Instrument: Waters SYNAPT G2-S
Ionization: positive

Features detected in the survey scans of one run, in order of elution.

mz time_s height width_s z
326.377 690 8.5e2 226 -
305.154 690 5.3e2 93 -
327.249 690 5.1e2 105 -
383.123 690 5.1e2 20 -
189.052 690 5.0e2 88 -
352.102 690 4.3e2 78 -
455.310 690 4.3e2 25 -
313.213 690 3.0e2 48 -
243.941 690 2.5e2 36 -
386.841 690 2.1e2 20 -
405.170 695 1.1e3 194 -
771.609 695 5.8e2 25 -
287.145 695 4.1e2 215 -
235.129 695 3.5e2 52 -
199.095 695 3.1e2 36 -
141.066 695 2.6e2 32 -
375.212 699 1.8e3 198 -
787.578 699 8.5e2 36 1
786.818 699 7.6e2 101 -
179.117 699 4.3e2 32 -
682.796 699 4.2e2 145 -
401.140 699 3.4e2 33 -
464.859 699 3.0e2 68 -
107.967 699 2.8e2 40 -
128.954 699 2.3e2 45 -
640.439 703 1.7e3 16 2
677.436 703 1.4e3 23 -
229.068 703 4.2e2 251 -
175.123 703 3.0e2 28 -
621.268 703 2.8e2 116 -
829.719 703 2.8e2 92 -
316.180 703 2.6e2 40 -
251.045 703 2.3e2 25 -
637.960 707 7.7e2 16 -
802.793 707 7.4e2 118 -
304.297 707 5.7e2 85 -
421.145 707 5.6e2 158 -
398.240 707 5.1e2 40 -
277.104 707 3.9e2 105 -
191.129 707 3.5e2 118 -
179.063 712 1.3e3 223 -
274.872 712 7.5e2 76 -
289.125 712 6.9e2 121 -
493.118 712 4.0e2 32 -
762.564 712 3.9e2 23 -
353.207 712 3.7e2 118 -
126.077 712 3.6e2 43 -
264.843 712 3.6e2 48 -
369.295 712 3.6e2 85 -
188.118 712 3.5e2 88 -
274.097 712 3.3e2 65 -
748.549 712 2.3e2 36 -
373.119 715 1.9e3 41 1
301.161 715 1.1e3 206 -
469.322 715 7.1e2 28 -
718.828 715 6.0e2 25 -
389.092 715 5.6e2 73 -
425.132 715 5.5e2 45 -
441.106 715 5.4e2 43 -
846.690 715 5.2e2 40 -
546.822 715 4.5e2 93 -
361.244 715 4.1e2 48 -
740.752 715 3.0e2 68 -
422.879 715 2.6e2 33 -
199.180 719 1.2e3 246 -
469.327 719 1.2e3 25 -
485.299 719 1.0e3 20 -
162.102 719 7.7e2 158 -
271.114 719 3.2e2 28 -
152.081 719 3.1e2 45 -
231.098 719 2.8e2 45 -
327.227 719 2.4e2 33 -
125.107 723 1.4e3 223 -
245.135 723 5.1e2 178 -
175.097 723 4.7e2 52 -
333.155 723 4.3e2 32 -
309.203 723 3.4e2 60 -
256.263 723 3.0e2 28 -
533.216 723 3.0e2 56 -
376.256 723 2.9e2 48 -
148.112 727 1.5e3 255 -
137.107 727 1.1e3 149 -
666.982 727 7.5e2 16 -
187.094 727 7.4e2 238 -
164.118 727 6.8e2 161 -
818.768 727 4.8e2 166 -
151.087 727 4.5e2 198 -
163.123 727 4.3e2 101 -
262.179 727 4.1e2 113 -
614.808 727 4.0e2 153 -
231.138 727 3.1e2 43 -
399.248 727 2.9e2 32 -
118.066 727 2.7e2 28 -
243.082 727 2.3e2 28 -
317.119 732 2.5e3 218 -
377.118 732 6.4e2 110 -
343.170 732 4.6e2 68 -
114.091 732 4.2e2 116 -
273.129 732 3.5e2 23 -
458.273 732 3.4e2 16 -
189.053 732 3.3e2 56 -
133.076 732 3.0e2 93 -
832.680 732 3.0e2 56 -
315.177 735 1.4e3 226 -
215.089 735 8.6e2 238 -
239.088 735 7.3e2 210 -
333.093 735 6.6e2 190 -
152.118 735 5.9e2 202 -
371.124 735 4.5e2 20 -
572.831 735 4.2e2 121 -
312.257 735 3.0e2 76 -
153.066 735 2.8e2 36 -
187.126 740 1.3e3 246 -
136.112 740 8.6e2 226 -
130.065 740 5.8e2 218 -
193.132 740 5.8e2 101 -
780.150 740 5.3e2 40 -
164.143 740 5.0e2 116 -
252.876 740 4.0e2 45 -
291.155 740 3.1e2 28 -
245.099 743 1.2e3 218 -
150.103 743 8.1e2 145 -
414.267 743 7.5e2 130 -
381.109 743 7.4e2 235 -
178.133 743 5.7e2 190 -
341.268 743 5.2e2 32 -
333.150 743 4.6e2 65 -
157.083 743 4.4e2 121 -
437.208 743 2.9e2 35 -
703.538 743 2.4e2 53 -
125.083 747 2.5e3 227 -
257.135 747 1.6e3 238 -
123.092 747 1.5e3 235 -
351.098 747 1.4e3 93 -
158.096 747 1.2e3 238 -
138.103 747 1.1e3 113 -
255.120 747 5.8e2 243 -
421.232 747 5.3e2 68 -
696.003 747 5.1e2 17 -
498.902 747 4.6e2 36 -
229.104 747 4.6e2 36 -
734.796 747 3.5e2 60 -
231.251 747 3.2e2 73 -
127.087 747 3.0e2 33 -
168.113 747 2.9e2 25 -
640.584 747 2.4e2 36 -
122.097 752 1.5e3 226 -
201.073 752 1.3e3 243 -
110.071 752 8.4e2 238 -
698.484 752 7.3e2 17 -
144.081 752 7.0e2 133 -
153.102 752 3.8e2 70 -
553.380 752 2.9e2 40 -
194.116 755 5.6e2 28 -
733.536 755 4.5e2 65 -
429.317 755 4.1e2 85 -
776.791 755 4.0e2 25 -
577.244 755 3.9e2 118 -
190.107 755 3.0e2 45 -
257.097 755 2.9e2 40 -
747.559 755 2.9e2 61 -
829.718 755 2.5e2 28 -
308.208 755 2.5e2 33 -
274.170 760 8.3e2 32 -
649.320 760 8.1e2 20 -
585.991 760 5.6e2 23 3
221.162 760 5.4e2 195 -
149.107 760 4.9e2 158 -
220.109 760 4.3e2 60 -
489.190 760 4.3e2 57 -
430.239 760 4.0e2 68 -
649.657 760 3.1e2 28 -
299.108 760 3.1e2 65 -
375.249 760 2.8e2 65 -
537.353 763 9.1e2 15 -
226.158 763 6.5e2 101 -
430.387 763 6.0e2 72 -
373.218 763 5.9e2 153 -
831.677 763 5.8e2 113 -
600.668 763 5.8e2 23 3
259.114 763 5.7e2 60 -
615.344 763 5.0e2 28 3
625.631 763 4.9e2 20 -
639.969 763 4.9e2 32 3
107.061 763 4.9e2 173 -
846.695 763 4.5e2 33 -
165.139 763 4.4e2 72 -
284.332 763 4.2e2 48 -
336.127 763 4.2e2 40 -
180.113 763 4.0e2 65 -
437.204 763 3.9e2 45 -
204.123 763 3.9e2 45 -
610.019 763 3.1e2 25 3
353.077 763 2.8e2 52 -
426.825 763 2.4e2 23 -
273.093 768 1.9e3 242 -
271.151 768 1.1e3 255 -
565.992 768 9.5e2 20 -
605.299 768 6.4e2 28 -
571.318 768 6.2e2 28 3
175.132 768 6.2e2 133 -
634.980 768 6.2e2 40 -
304.300 768 5.9e2 203 -
580.664 768 5.6e2 15 -
595.343 768 5.5e2 43 3
579.353 768 5.2e2 20 -
705.528 768 4.9e2 56 -
610.954 768 4.2e2 23 -
147.092 768 3.6e2 116 -
771.456 768 3.5e2 28 -
164.107 768 3.3e2 73 -
522.301 768 3.2e2 20 -
549.664 768 2.9e2 28 -
593.217 768 2.4e2 52 -
273.166 772 3.4e3 242 -
331.208 772 1.1e3 206 -
333.096 772 9.4e2 65 -
575.946 772 8.5e2 20 3
556.642 772 7.5e2 28 3
536.643 772 7.0e2 33 3
619.970 772 6.6e2 23 3
123.941 772 6.1e2 48 -
614.984 772 5.4e2 20 -
313.161 772 4.7e2 73 -
688.194 772 4.6e2 17 -
599.970 772 4.3e2 33 -
399.307 772 4.0e2 32 -
831.689 772 3.6e2 73 -
605.963 772 3.5e2 28 -
111.092 775 1.0e3 183 -
590.620 775 1.0e3 23 3
441.296 775 8.4e2 60 -
541.966 775 7.4e2 23 -
551.649 775 6.4e2 20 -
555.951 775 6.3e2 23 -
561.603 775 5.7e2 28 -
564.337 775 5.4e2 17 -
800.409 775 5.3e2 20 2
570.622 775 4.9e2 24 3
103.076 775 4.8e2 238 -
546.597 775 4.8e2 20 -
822.923 775 3.7e2 24 -
165.048 775 3.1e2 53 -
668.614 775 2.9e2 32 -
818.665 775 2.9e2 109 -
356.191 775 2.3e2 37 -
686.435 780 2.4e3 17 -
663.451 780 1.9e3 17 -
354.284 780 9.0e2 117 -
808.398 780 7.5e2 20 2
112.896 780 6.8e2 77 -
830.411 780 6.2e2 32 2
789.591 780 5.4e2 24 -
541.271 780 3.8e2 28 -
264.844 780 3.2e2 24 -
535.328 780 3.0e2 25 -
213.110 783 1.8e3 205 -
778.398 783 1.1e3 24 -
756.386 783 1.1e3 25 -
136.087 783 5.7e2 235 -
176.118 783 5.4e2 37 -
727.930 783 4.8e2 28 -
329.229 783 4.7e2 21 -
745.590 783 4.7e2 37 -
735.419 783 4.6e2 25 2
376.216 783 4.2e2 24 -
445.165 783 3.9e2 113 -
329.196 783 3.6e2 28 -
232.896 788 2.0e3 45 -
216.922 788 1.6e3 45 -
764.372 788 1.0e3 28 2
234.894 788 1.0e3 28 -
742.357 788 9.0e2 12 2
690.347 788 8.2e2 17 -
734.874 788 7.9e2 12 -
786.382 788 7.6e2 28 2
139.915 788 7.1e2 68 -
691.393 788 5.3e2 24 -
789.630 788 5.3e2 50 -
778.902 788 5.2e2 32 -
139.123 788 5.0e2 230 -
305.156 788 4.8e2 45 -
121.040 788 4.7e2 141 -
698.834 788 4.6e2 20 -
152.119 788 4.5e2 25 -
533.219 788 3.8e2 57 -
719.523 788 3.1e2 33 -
122.071 788 2.3e2 28 -
102.128 792 2.6e3 17 -
436.857 792 1.4e3 25 -
787.576 792 1.3e3 17 -
148.087 792 1.3e3 235 -
368.870 792 1.1e3 28 -
452.830 792 9.7e2 17 -
248.870 792 9.7e2 133 -
761.560 792 8.9e2 28 -
750.780 792 8.8e2 20 -
410.847 792 8.1e2 28 -
656.790 792 7.1e2 25 -
384.844 792 6.1e2 48 -
710.802 792 6.0e2 20 -
370.867 792 6.0e2 57 -
661.390 792 5.8e2 17 -
415.151 792 4.9e2 17 -
435.166 792 4.4e2 178 -
275.888 792 4.1e2 48 -
286.951 792 4.0e2 20 -
114.894 792 3.9e2 78 -
134.071 792 3.9e2 154 -
312.258 792 3.7e2 21 -
128.144 796 3.3e3 20 -
194.117 796 3.2e3 16 -
122.925 796 3.1e3 17 -
106.951 796 3.1e3 20 -
144.982 796 3.0e3 25 -
514.872 796 2.9e3 12 -
394.872 796 2.8e3 17 -
462.859 796 2.7e3 17 -
734.805 796 2.2e3 12 -
105.954 796 2.1e3 37 -
802.794 796 2.1e3 12 -
530.846 796 2.1e3 12 -
666.819 796 2.0e3 12 -
310.912 796 1.8e3 17 -
598.832 796 1.7e3 25 -
274.872 796 1.5e3 17 -
776.787 796 1.3e3 20 -
708.804 796 1.1e3 17 -
844.777 796 1.0e3 17 -
352.896 796 9.9e2 88 -
792.764 796 8.5e2 17 -
190.912 796 8.3e2 120 -
326.884 796 8.3e2 32 -
724.776 796 7.6e2 28 -
572.832 796 7.5e2 17 -
260.897 796 6.2e2 17 -
803.809 796 6.0e2 20 -
150.128 796 5.7e2 178 -
124.923 796 5.7e2 45 -
449.195 796 4.7e2 101 -
149.082 796 4.7e2 77 -
371.161 800 2.3e3 24 -
189.113 800 1.6e3 12 -
146.980 800 1.2e3 105 -
107.967 800 7.6e2 37 -
184.885 808 3.3e3 13 -
156.890 808 2.3e3 13 -
108.962 808 2.2e3 16 -
197.916 808 2.1e3 16 -
109.969 808 1.4e3 21 -
107.960 808 5.2e2 21 -
121.958 808 4.1e2 32 -
241.885 812 1.5e3 12 -
139.964 816 3.9e2 39 -
151.949 816 2.6e2 39 -
244.916 816 2.5e2 23 -
116.975 820 1.1e3 31 -
111.969 820 9.3e2 36 -
162.937 820 3.9e2 36 -
301.073 820 3.8e2 31 -
100.932 820 3.7e2 39 -
295.835 825 3.9e2 24 -
112.980 825 3.9e2 63 -
172.977 828 1.6e3 39 -
131.951 828 1.4e3 43 -
234.862 828 1.0e3 44 -
258.885 828 7.7e2 32 -
217.859 828 6.0e2 28 -
392.813 828 5.6e2 59 -
114.963 828 4.7e2 28 -
196.409 828 4.7e2 39 -
110.961 828 4.5e2 43 -
219.933 828 4.2e2 20 -
240.392 828 3.9e2 36 -
347.816 828 3.8e2 31 -
252.896 828 3.4e2 39 -
228.887 828 3.2e2 36 -
155.958 828 3.0e2 36 -
489.734 828 2.9e2 31 -
202.893 828 2.7e2 67 -
185.883 828 2.5e2 63 -
293.857 828 2.3e2 52 -
261.907 828 2.2e2 39 -
145.978 828 2.0e2 32 -
115.940 828 2.0e2 55 -
233.912 828 1.8e2 23 -
262.857 831 1.5e3 39 -
275.887 831 1.2e3 51 -
201.956 831 1.1e3 36 -
276.884 831 8.6e2 60 -
210.940 831 6.9e2 52 -
192.922 831 4.8e2 43 -
243.902 831 4.4e2 16 -
145.930 831 4.1e2 36 -
270.914 831 3.6e2 47 -
226.393 831 3.6e2 23 -
246.862 831 3.5e2 44 -
312.843 831 3.3e2 32 -
177.967 831 3.3e2 43 -
124.976 831 3.1e2 36 -
